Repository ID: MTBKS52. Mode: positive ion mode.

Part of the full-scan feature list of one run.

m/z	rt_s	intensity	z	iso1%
370.080	58	3.0e1	-	-
559.095	58	2.2e1	-	-
382.899	58	2.0e1	-	-
106.049	58	1.5e1	-	-
836.134	58	4.6e1	-	-
397.038	58	4.4e1	-	-
776.120	58	4.4e1	-	-
134.047	58	3.3e1	-	-
775.143	58	3.2e1	-	-
531.061	59	4.4e1	-	-
501.039	59	2.4e1	-	-
553.055	59	2.3e1	-	-
897.065	59	1.9e1	-	-
130.084	59	1.7e1	-	-
995.042	59	1.4e1	-	-
291.016	59	1.2e1	-	-
495.015	60	4.3e1	-	-
499.111	60	2.5e1	-	-
874.090	60	2.4e1	-	-
210.942	60	1.8e1	-	-
494.013	60	2.6e1	-	-
519.006	60	2.2e1	-	-
797.145	60	1.5e1	-	-
875.080	60	1.5e1	-	-
593.002	60	1.0e1	-	-
591.963	61	1.3e1	-	-
163.058	61	1.1e1	-	-
184.074	61	1.5e1	-	-
130.970	61	1.1e1	-	-
362.994	62	2.4e1	-	-
189.039	63	1.8e1	-	-
115.042	63	1.2e1	-	-
359.917	63	1.1e1	-	-
264.015	64	1.6e1	-	-
159.950	64	1.1e1	-	-
394.992	64	1.2e1	-	-
497.022	65	1.5e1	-	-
277.028	65	4.5e1	-	-
185.008	65	3.9e1	-	-
231.972	65	1.9e1	-	-
141.962	66	2.1e1	-	-
337.084	66	1.1e1	-	-
321.965	66	4.2e1	-	-
127.038	66	1.6e1	-	-
230.988	66	1.6e1	-	-
143.032	66	1.3e1	-	-
322.970	67	4.6e1	-	-
205.954	67	3.3e1	-	-
334.963	67	1.9e1	-	-
159.946	67	1.2e1	-	-
324.970	67	2.8e1	-	-
189.044	67	1.0e1	-	-
363.002	68	3.8e1	-	-
361.992	68	2.1e1	-	-
157.013	68	3.5e1	-	-
147.076	69	2.5e1	-	-
276.119	70	5.5e1	-	-
189.039	71	1.5e1	-	-
145.959	72	1.3e1	-	-
169.988	72	1.0e1	-	-
495.008	73	1.8e1	-	-
115.039	73	1.3e1	-	-
277.100	74	3.9e1	-	-
130.968	74	2.2e1	-	-
128.958	75	2.7e1	-	-
275.994	75	2.6e1	-	-
174.074	75	1.1e1	-	-
152.057	76	4.0e1	-	-
365.105	77	4.1e1	-	-
396.036	77	2.3e1	-	-
460.207	77	1.8e1	-	-
397.032	77	1.1e1	-	-
115.041	78	1.3e1	-	-
104.107	78	2.8e1	-	-
101.025	78	2.0e1	-	-
130.088	79	5.3e1	-	-
136.062	79	4.6e1	-	-
189.038	79	1.8e1	-	-
261.057	79	3.7e1	-	-
495.010	80	1.3e1	-	-
124.040	80	2.7e1	-	-
347.969	80	1.3e1	-	-
130.050	81	1.9e1	-	-
242.992	83	5.6e1	-	-
227.022	83	3.0e1	-	-
365.103	83	1.9e1	-	-
145.933	83	1.4e1	-	-
307.027	84	2.8e1	-	-
148.060	84	2.6e1	-	-
127.042	84	1.3e1	-	-
449.970	85	1.0e1	-	-
104.053	85	2.9e1	-	-
231.011	85	2.5e1	-	-
269.966	85	1.9e1	-	-
268.960	85	1.3e1	-	-
102.054	85	1.1e1	-	-
271.969	85	1.1e1	-	-
123.058	86	1.1e1	-	-
141.958	86	4.8e1	-	-
273.944	86	1.7e1	-	-
308.090	86	1.5e1	-	-
432.971	87	1.1e1	-	-
151.061	87	1.3e1	-	-
247.036	88	1.5e1	-	-
125.023	89	5.1e1	-	-
141.017	89	5.1e1	-	-
320.144	89	2.9e1	-	-
187.025	89	1.2e1	-	-
222.064	89	4.9e1	-	-
143.035	89	4.8e1	-	-
247.130	89	4.6e1	-	-
673.179	89	4.4e1	-	-
452.976	89	2.1e1	-	-
420.970	90	2.0e1	-	-
485.032	90	1.3e1	-	-
210.064	90	1.2e1	-	-
406.145	90	4.4e1	-	-
409.021	90	3.2e1	-	-
263.959	90	2.7e1	-	-
193.039	90	2.0e1	-	-
116.073	90	1.4e1	-	-
348.063	91	3.2e1	-	-
261.061	91	2.4e1	-	-
263.954	91	2.3e1	-	-
365.993	91	1.2e1	-	-
229.156	91	3.7e1	-	-
422.995	91	1.2e1	-	-
201.958	92	3.5e1	-	-
175.114	92	1.0e1	-	-
245.946	93	1.2e1	-	-
128.952	93	2.3e1	-	-
113.962	94	2.6e1	-	-
365.100	95	1.2e1	-	-
130.050	96	4.6e1	-	-
130.968	96	2.8e1	-	-
143.962	96	1.6e1	-	-
128.950	96	3.0e1	-	-
228.970	97	4.6e1	-	-
211.967	97	2.1e1	-	-
261.059	98	2.1e1	-	-
111.005	98	1.0e1	-	-
202.955	98	1.0e1	-	-
141.960	99	5.3e1	-	-
292.132	100	1.1e1	-	-
514.137	101	1.3e1	-	-
322.588	102	1.9e1	-	-
323.082	104	1.8e1	-	-
117.936	104	2.0e1	-	-
145.931	104	1.5e1	1	13
121.062	105	1.5e1	-	-
117.933	108	1.5e1	-	-
190.072	109	1.0e1	-	-
130.050	109	4.6e1	-	-
514.132	109	3.8e1	-	-
130.965	109	2.9e1	-	-
290.569	109	1.3e1	-	-
117.935	111	1.5e1	-	-
186.960	111	1.9e1	-	-
229.153	112	3.8e1	1	16
205.034	112	2.7e1	-	-
615.148	113	2.5e1	-	-
119.050	113	4.2e1	-	-
259.040	113	4.1e1	-	-
666.070	113	4.1e1	-	-
213.983	113	2.5e1	-	-
355.070	114	5.3e1	-	-
290.979	114	3.4e1	-	-
217.949	114	2.6e1	-	-
356.083	114	1.4e1	-	-
189.957	114	4.6e1	-	-
328.148	114	1.9e1	-	-
485.104	114	1.9e1	-	-
159.031	116	1.7e1	-	-
145.011	116	1.5e1	-	-
170.044	116	5.3e1	-	-
128.952	116	2.9e1	1	11
245.023	116	1.3e1	-	-
186.959	118	1.6e1	-	-
260.174	118	1.7e1	-	-
139.020	119	1.3e1	-	-
270.107	119	4.8e1	-	-
241.158	120	2.7e1	-	-
247.127	120	2.3e1	-	-
112.959	121	1.1e1	-	-
115.967	122	1.4e1	-	-
116.073	122	2.7e1	-	-
258.149	123	2.3e1	-	-
261.057	124	2.9e1	-	-
141.958	125	3.8e1	1	13
139.024	126	1.2e1	-	-
143.122	126	1.0e1	-	-
346.110	128	4.0e1	-	-
132.098	128	2.3e1	-	-
184.061	128	1.4e1	-	-
306.037	128	1.7e1	-	-
275.112	129	5.2e1	-	-
145.047	129	1.3e1	-	-
141.959	129	4.5e1	-	-
115.968	129	1.2e1	-	-
112.955	131	1.6e1	-	-
568.130	132	3.1e1	-	-
145.931	132	1.8e1	-	-
169.977	132	1.2e1	-	-
156.971	132	1.0e1	-	-
275.113	133	4.2e1	-	-
150.056	134	1.5e1	-	-
128.952	134	5.1e1	-	-
203.139	136	2.4e1	-	-
296.123	136	2.8e1	-	-
145.934	138	1.5e1	-	-
186.958	139	2.7e1	-	-
186.955	139	2.2e1	-	-
112.955	139	1.3e1	-	-
189.123	140	2.9e1	-	-
388.219	140	1.6e1	-	-
128.954	141	4.7e1	-	-
179.049	143	2.3e1	-	-
111.022	145	2.0e1	-	-
112.958	146	1.1e1	-	-
141.957	146	3.5e1	-	-
143.956	147	1.1e1	-	-
186.955	148	2.0e1	-	-
141.960	149	4.9e1	-	-
247.128	149	4.1e1	-	-
145.936	149	2.1e1	-	-
114.969	149	1.9e1	-	-
116.072	151	1.3e1	-	-
114.975	152	1.5e1	-	-
117.938	152	1.3e1	-	-
103.055	153	2.3e1	-	-
107.049	153	1.6e1	-	-
534.206	153	1.1e1	-	-
131.051	154	5.3e1	-	-
452.169	154	3.1e1	-	-
149.061	154	2.7e1	-	-
107.054	154	1.4e1	-	-
338.099	154	3.4e1	-	-
137.062	156	3.5e1	-	-
379.155	156	1.5e1	-	-
434.157	156	4.5e1	-	-
128.952	156	4.4e1	-	-
179.067	156	2.6e1	-	-
338.105	157	3.8e1	-	-
114.973	157	1.4e1	-	-
145.934	157	1.3e1	-	-
117.936	158	1.1e1	-	-
115.964	158	1.0e1	-	-
203.137	159	5.2e1	-	-
369.999	159	4.5e1	-	-
112.960	160	1.4e1	-	-
261.044	160	1.3e1	-	-
111.987	161	1.1e1	-	-
112.955	162	1.0e1	-	-
423.166	163	1.2e1	-	-
115.967	163	1.2e1	-	-
117.939	164	1.2e1	-	-
114.971	165	1.4e1	-	-
186.957	167	3.2e1	-	-
128.952	169	4.8e1	-	-
111.019	169	2.0e1	-	-
145.933	170	1.5e1	-	-
231.967	172	1.0e1	-	-
115.965	172	1.3e1	-	-
141.959	173	4.1e1	-	-
363.161	175	3.8e1	-	-
111.985	175	1.3e1	-	-
243.132	177	3.6e1	-	-
128.955	180	3.8e1	-	-
111.022	180	2.2e1	-	-
112.957	180	1.1e1	-	-
298.099	183	5.1e1	-	-
206.042	184	1.1e1	-	-
186.958	185	2.9e1	-	-
231.169	185	3.1e1	-	-
229.153	186	4.2e1	-	-
232.169	186	1.0e1	-	-
406.050	187	1.1e1	-	-
115.967	187	1.2e1	-	-
117.936	187	1.2e1	-	-
157.085	188	1.5e1	-	-
186.956	190	2.9e1	-	-
128.950	191	4.4e1	-	-
114.970	191	1.0e1	-	-
209.094	192	2.2e1	-	-
130.064	192	1.7e1	-	-
307.171	193	3.6e1	-	-
353.088	194	2.7e1	-	-
111.979	195	1.2e1	-	-
171.997	196	1.5e1	-	-
111.019	197	2.9e1	-	-
141.961	200	2.7e1	-	-
757.219	201	3.3e1	-	-
573.256	201	2.1e1	-	-
263.145	202	2.3e1	-	-
730.164	202	1.6e1	-	-
117.938	202	1.0e1	-	-
130.968	203	4.9e1	-	-
115.966	204	1.2e1	-	-
551.917	204	2.0e1	-	-
114.970	205	1.0e1	-	-
141.962	206	2.9e1	-	-
303.146	207	2.7e1	-	-
163.044	207	1.5e1	-	-
147.046	208	2.1e1	-	-
788.237	208	1.2e1	-	-
115.961	208	1.1e1	-	-
111.982	209	2.0e1	-	-
145.935	212	1.5e1	-	-
115.964	212	1.3e1	-	-
334.038	213	4.9e1	-	-
457.115	213	1.4e1	-	-
595.298	213	1.3e1	-	-
112.958	213	1.1e1	-	-
127.074	214	2.6e1	-	-
169.973	214	1.2e1	-	-
295.130	215	2.8e1	-	-
115.963	215	1.7e1	-	-
634.061	216	5.5e1	-	-
1183.277	216	3.9e1	-	-
338.545	216	1.9e1	-	-
629.120	216	1.2e1	-	-
436.172	217	5.4e1	-	-
579.136	217	4.9e1	-	-
635.069	217	4.3e1	-	-
634.555	217	2.1e1	-	-
544.027	217	1.3e1	-	-
683.070	217	1.3e1	-	-
339.544	217	1.1e1	-	-
693.083	218	2.7e1	-	-
110.018	219	1.1e1	-	-
727.193	219	3.6e1	-	-
186.959	219	3.5e1	-	-
467.110	220	3.2e1	-	-
449.115	221	3.9e1	-	-
280.084	221	1.2e1	-	-
147.044	222	2.1e1	-	-
130.969	223	4.4e1	-	-
401.157	223	3.7e1	-	-
406.165	223	3.1e1	-	-
743.199	223	2.2e1	-	-
727.212	224	1.7e1	-	-
141.960	225	4.0e1	-	-
115.965	225	1.4e1	-	-
114.967	225	1.5e1	-	-
154.988	225	1.0e1	-	-
130.968	226	5.3e1	-	-
409.183	226	3.1e1	-	-
186.956	226	2.8e1	-	-
158.000	228	1.2e1	-	-
680.066	228	5.0e1	-	-
681.069	228	4.5e1	-	-
634.055	228	3.2e1	-	-
1216.228	228	2.8e1	-	-
1184.296	228	2.3e1	-	-
608.609	228	2.3e1	-	-
676.073	228	1.4e1	-	-
724.059	228	1.4e1	-	-
407.173	228	1.2e1	-	-
111.020	229	2.9e1	-	-
393.207	230	2.1e1	-	-
111.017	231	3.1e1	-	-
1217.205	231	2.3e1	-	-
599.115	231	1.1e1	-	-
1215.216	232	4.9e1	-	-
608.107	232	4.8e1	-	-
597.148	232	3.9e1	-	-
318.033	232	2.5e1	-	-
634.558	232	1.7e1	-	-
600.109	232	3.8e1	2	39
708.063	232	1.1e1	-	-
1200.228	233	2.1e1	-	-
1185.272	233	1.9e1	-	-
1168.283	233	1.8e1	-	-
602.123	233	1.0e1	-	-
851.146	233	1.2e1	-	-
145.930	233	1.0e1	-	-
215.070	234	1.5e1	-	-
209.154	235	5.1e1	-	-
385.125	235	3.3e1	-	-
1229.241	235	2.4e1	-	-
710.065	235	1.2e1	-	-
627.155	235	4.2e1	-	-
411.195	235	3.4e1	-	-
442.127	235	2.4e1	-	-
1245.263	235	2.0e1	-	-
613.763	236	3.8e1	-	-
545.038	236	3.3e1	-	-
186.953	236	2.3e1	-	-
773.216	236	1.2e1	-	-
111.987	236	1.2e1	-	-
459.184	237	1.5e1	-	-
758.220	238	2.6e1	-	-
727.216	238	2.3e1	-	-
113.967	238	5.1e1	-	-
640.269	238	2.4e1	-	-
422.154	239	4.4e1	-	-
557.260	239	3.1e1	-	-
291.175	239	2.8e1	-	-
141.961	239	3.5e1	-	-
175.149	239	2.8e1	-	-
